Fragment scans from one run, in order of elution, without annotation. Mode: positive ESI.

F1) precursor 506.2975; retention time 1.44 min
m/z       abundance
279.1343  5
294.1805  12
310.1761  100
311.1791  11
312.1817  2
323.1712  2
354.1643  3
391.2336  6
407.2295  79
408.2331  18
423.2240  4
424.2093  3
436.2249  3
467.2469  3
468.1863  3
468.2441  2
476.2534  3
502.2972  6
503.2227  3
504.2118  2
504.2709  3
506.2969  13

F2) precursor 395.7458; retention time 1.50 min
m/z       abundance
244.1666  48
257.1866  13
262.1273  11
266.1508  40
275.1593  26
286.1513  22
299.2218  10
309.1893  27
311.1628  15
312.1714  10
313.1778  10
315.2018  54
316.2049  11
334.1829  12
337.1871  100
338.1866  18
339.2030  70
339.7042  30
359.1803  11
363.2058  22
393.2484  13
394.1592  11

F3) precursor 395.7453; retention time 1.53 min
m/z       abundance
244.1663  57
245.1701  15
266.1505  77
283.1274  15
286.1518  16
288.2031  18
291.1754  21
304.1652  18
309.1848  32
310.1950  18
315.2020  25
316.1739  15
337.1875  100
338.1918  27
339.2020  49
339.7061  27
340.2058  15
351.2025  20
363.2051  28
375.2019  15
393.2141  15
394.1982  16

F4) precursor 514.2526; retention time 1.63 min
m/z       abundance
291.1431  24
300.1547  14
312.1920  18
330.2032  17
348.1797  15
354.1798  12
364.6783  100
365.1798  31
400.1960  43
401.1991  11
428.1820  13
428.2155  14
437.2127  13
446.2246  13
452.2302  13
469.2362  12
488.2481  14
511.2339  19
511.2658  14
511.2864  22
512.2795  34
514.2537  14

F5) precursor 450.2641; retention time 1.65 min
m/z       abundance
245.1140  16
255.1415  10
258.1439  36
263.1392  11
288.1431  10
291.1638  100
294.1467  16
301.1884  21
306.1808  12
322.7095  11
341.1853  11
343.2332  15
351.1743  14
363.2021  11
366.1997  13
369.1779  13
371.2311  15
372.1910  29
385.2235  11
393.2147  16
410.2352  19
447.2133  11

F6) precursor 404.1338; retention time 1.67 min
m/z       abundance
250.0938  12
253.1658  7
258.1346  6
269.0787  28
270.1935  6
271.1762  9
284.1254  6
288.2038  23
310.1817  6
312.1762  5
323.1977  79
330.0593  12
347.1969  6
348.0702  12
353.2077  18
371.2180  24
387.1613  7
387.1985  6
401.2881  21
402.2289  6
402.2910  8
404.1334  100

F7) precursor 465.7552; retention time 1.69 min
m/z       abundance
263.1393  13
283.1077  18
303.1644  10
304.1660  17
306.1691  56
328.1877  11
331.1291  11
376.1939  55
377.1768  11
382.1758  100
383.1801  25
384.1872  12
387.1991  11
394.1747  13
402.7257  14
403.2290  15
412.1858  25
430.1978  36
463.2281  11
463.2649  15
464.2062  15
464.2484  15

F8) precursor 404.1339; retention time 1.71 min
m/z       abundance
244.1179  8
250.0946  7
253.1662  5
255.1700  6
269.0782  14
271.1776  5
277.1920  6
288.2036  17
289.1540  5
319.1649  10
323.1969  100
330.0600  7
351.1761  7
353.2078  20
367.1859  5
371.2188  27
385.2014  5
386.1963  7
390.2095  5
401.2867  10
402.2877  9
404.1335  55

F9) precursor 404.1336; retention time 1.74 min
m/z       abundance
244.1181  6
258.1348  5
263.1378  8
269.0779  11
277.1910  8
288.2026  14
301.1336  5
302.1482  5
319.1661  22
320.1660  7
323.1970  100
351.1764  7
353.2068  22
367.1872  6
371.2182  19
385.2021  7
389.2217  6
390.2054  5
401.2867  14
402.2057  6
402.2868  9
404.1328  31

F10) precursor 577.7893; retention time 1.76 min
m/z       abundance
344.1794  20
413.1971  15
437.2090  35
437.7101  19
472.7294  19
501.2382  26
507.2465  15
525.2562  19
531.7830  16
535.7668  47
536.2692  37
550.7744  38
551.2783  30
551.7781  18
559.7782  100
560.2807  87
560.7819  40
570.2886  17
575.2413  25
575.2970  27
576.2406  18
576.2787  24

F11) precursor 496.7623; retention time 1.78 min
m/z       abundance
252.1099  40
267.1645  26
281.1598  28
323.1827  56
324.1305  22
351.1777  84
352.1811  20
353.1579  19
374.1933  71
374.6946  36
381.1516  69
395.7133  25
409.7100  35
432.2090  24
436.2663  30
438.1735  37
438.2223  25
452.2239  26
464.2614  32
480.2202  100
481.2215  32
496.7631  23

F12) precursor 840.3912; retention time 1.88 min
m/z       abundance
244.1291  20
245.1333  4
337.1506  41
338.1545  7
361.1873  12
389.1815  5
434.2037  13
435.2064  5
504.2453  49
505.2485  10
569.2725  79
570.2757  23
571.2792  5
597.2673  100
598.2705  30
599.2736  6
632.3054  9
633.3067  4
800.3939  5
836.4146  4
837.4125  5
840.3916  14

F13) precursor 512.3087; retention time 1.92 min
m/z       abundance
255.1441  17
283.1405  22
302.1702  37
305.1609  15
310.2124  76
311.2174  20
343.1606  15
368.2295  15
386.2159  12
399.2247  23
407.2666  14
427.2289  16
438.2202  15
471.2487  14
473.2565  13
498.2274  12
508.2762  15
509.2759  19
510.1964  13
510.2561  21
510.3051  41
512.3094  100

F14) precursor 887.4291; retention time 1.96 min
m/z       abundance
341.1432  1
358.1726  20
359.1755  3
429.2095  3
459.2227  1
502.2654  1
530.2624  8
531.2651  3
544.2363  1
691.3051  2
755.3746  2
869.4167  1
870.4036  2
871.4017  1
872.4228  1
883.4376  2
883.5236  2
884.4442  3
884.5268  1
885.3844  1
885.4551  2
887.4293  100

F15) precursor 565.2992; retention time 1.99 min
m/z       abundance
244.1295  100
245.1328  12
274.1183  3
294.1828  5
339.2023  3
340.1858  3
357.2140  47
358.2162  7
391.2350  7
419.2290  5
436.2577  4
443.2976  41
444.3010  8
479.2872  5
509.2971  4
527.3202  3
547.2523  4
561.3031  4
562.2985  11
563.2997  10
563.3375  15
565.2993  9

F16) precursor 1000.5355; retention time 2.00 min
m/z       abundance
244.1295  2
357.2104  2
565.2988  11
566.3029  4
584.3058  2
587.2822  3
588.2833  1
593.7906  1
675.3929  2
758.4059  2
788.3716  1
982.5314  1
986.4741  1
995.3902  2
995.4338  2
995.4764  3
996.4494  4
996.4817  5
997.4438  4
997.4852  4
998.4810  6
1000.5347 100

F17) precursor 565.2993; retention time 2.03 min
m/z       abundance
244.1296  100
245.1320  16
279.1346  3
285.1236  3
294.1823  3
340.1854  3
357.2141  34
358.2161  10
391.2327  3
419.2301  4
436.2548  5
437.2587  3
443.2982  25
444.3010  4
509.2970  3
526.2599  3
541.2693  5
548.2758  3
562.2990  8
563.2870  4
563.3384  8
565.2990  7

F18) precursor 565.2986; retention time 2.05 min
m/z       abundance
244.1296  100
245.1316  11
263.1382  6
279.1335  7
357.2136  55
358.2157  8
391.2331  5
436.2554  6
443.2980  45
444.3004  12
478.2009  6
526.2645  6
527.3179  7
533.2937  6
547.2866  6
561.2927  7
562.3004  11
563.2512  6
563.2772  9
563.3039  9
563.3369  12
565.2974  12

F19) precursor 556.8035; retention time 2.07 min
m/z       abundance
263.1400  3
292.2017  4
300.1904  2
308.1620  3
312.1578  3
326.2071  3
328.1949  51
328.6958  19
329.1965  3
341.1501  3
344.1821  5
443.2274  3
498.2639  2
502.2563  3
507.2701  14
507.7711  5
508.2715  2
553.3097  3
554.2995  3
555.2458  3
555.2831  3
556.8035  100

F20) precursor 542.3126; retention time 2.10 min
m/z       abundance
279.1356  19
284.1602  14
297.1552  40
311.1721  66
312.1756  15
315.1670  28
326.2067  19
328.6907  61
329.1866  36
382.2450  49
383.2287  23
383.2476  18
400.2569  30
410.2406  100
411.2421  15
428.2518  15
460.2517  29
504.2472  15
509.3201  17
533.3061  19
540.2776  16
540.2988  17

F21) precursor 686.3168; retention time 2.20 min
m/z       abundance
313.1515  16
314.1346  8
331.1613  100
332.1625  19
444.2117  9
478.2306  38
479.2336  13
512.2502  10
522.2372  10
540.2468  24
541.2490  9
668.3035  11
682.3133  11
682.3397  11
682.3686  10
683.3448  15
683.3766  15
683.4167  11
684.2996  10
684.3308  16
684.3690  17
686.3191  21

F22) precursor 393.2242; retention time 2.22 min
m/z       abundance
255.1706  3
258.1351  2
263.1756  4
273.1812  100
274.1845  11
293.1885  2
309.1812  59
310.1847  6
311.1953  4
339.1915  8
357.2032  6
375.2122  3

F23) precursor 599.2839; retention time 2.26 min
m/z       abundance
244.1298  63
245.1318  12
262.1550  6
279.1349  4
326.2074  5
328.1657  4
356.1608  2
373.1885  4
374.1719  6
391.1982  100
392.2011  19
393.2037  3
425.2191  5
453.2123  4
470.2418  4
477.2818  3
517.3030  5
547.3130  4
565.3240  7
581.2729  4
597.3298  2
599.2834  7

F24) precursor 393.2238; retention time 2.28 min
m/z       abundance
258.1359  9
259.0822  16
261.1224  8
263.1035  9
263.1734  8
273.1812  100
274.1839  15
279.1345  8
281.1134  9
309.1801  81
310.1855  9
311.1953  11
321.1789  7
324.1935  8
337.2002  11
339.1906  7
345.1805  7
345.2249  9
357.2014  13
373.1373  15
390.1982  9
391.1941  8

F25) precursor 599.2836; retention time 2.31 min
m/z       abundance
244.1298  65
245.1319  13
256.1453  10
272.1356  7
284.1395  23
326.2075  14
334.1807  16
341.1608  15
382.7072  13
391.1980  100
392.2009  25
428.1938  11
504.2567  13
515.2266  10
517.3025  19
533.2367  49
534.2390  11
547.3137  18
554.2683  45
555.2702  12
565.3226  21
597.3635  9

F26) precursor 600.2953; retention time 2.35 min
m/z       abundance
244.1298  39
256.1458  27
284.1405  51
326.2074  30
334.1793  29
341.1605  29
382.7060  20
391.1982  52
428.1929  25
482.2988  18
504.2561  21
515.2253  20
517.3026  50
518.3051  20
533.2363  100
534.2379  34
547.3140  42
554.2691  90
555.2706  22
565.3238  61
566.3256  18
597.3622  20

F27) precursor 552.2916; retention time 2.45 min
m/z       abundance
262.1191  12
301.1498  4
316.1651  6
319.1617  35
320.1642  5
326.1723  10
361.1874  5
377.1460  12
383.1937  5
431.1954  4
432.2447  9
448.2195  5
458.2046  3
476.2144  13
477.2182  4
511.2889  13
512.2934  4
529.2993  100
530.2596  5
530.3022  26
531.3025  5
547.2869  3

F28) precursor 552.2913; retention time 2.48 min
m/z       abundance
262.1197  12
316.1664  6
319.1621  25
320.1649  4
326.1712  15
361.1872  4
362.1721  4
377.1458  10
383.1920  5
401.2019  4
413.1832  3
431.1945  3
432.2453  7
448.2185  4
458.2041  4
476.2142  9
511.2876  8
529.2988  100
530.2624  4
530.3018  26
531.3041  6
552.2885  3

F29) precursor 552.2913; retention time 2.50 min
m/z       abundance
262.1186  10
263.1390  6
301.1508  7
319.1612  30
320.1657  6
326.1705  15
344.1790  5
362.1727  5
377.1457  15
383.1924  5
401.2024  9
431.1920  7
432.2443  9
458.2021  5
476.2124  13
511.2868  12
529.2990  100
530.3016  23
531.3024  7
548.2738  6
550.2258  21
550.2839  7

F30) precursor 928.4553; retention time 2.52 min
m/z       abundance
283.1436  1
341.1838  1
396.2238  2
493.2774  2
533.2364  11
534.2390  3
535.2393  1
679.3547  2
760.3574  1
823.4114  2
907.4397  1
910.4451  1
915.4465  1
923.4359  2
924.4492  3
924.9663  1
925.4274  3
925.4550  3
926.4392  3
926.4725  3
926.9286  1
928.4559  100

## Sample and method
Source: Fungus (unidentified, possibly Aspergillus)
Setting: brine lake
Tags: Aspergillus
Accession: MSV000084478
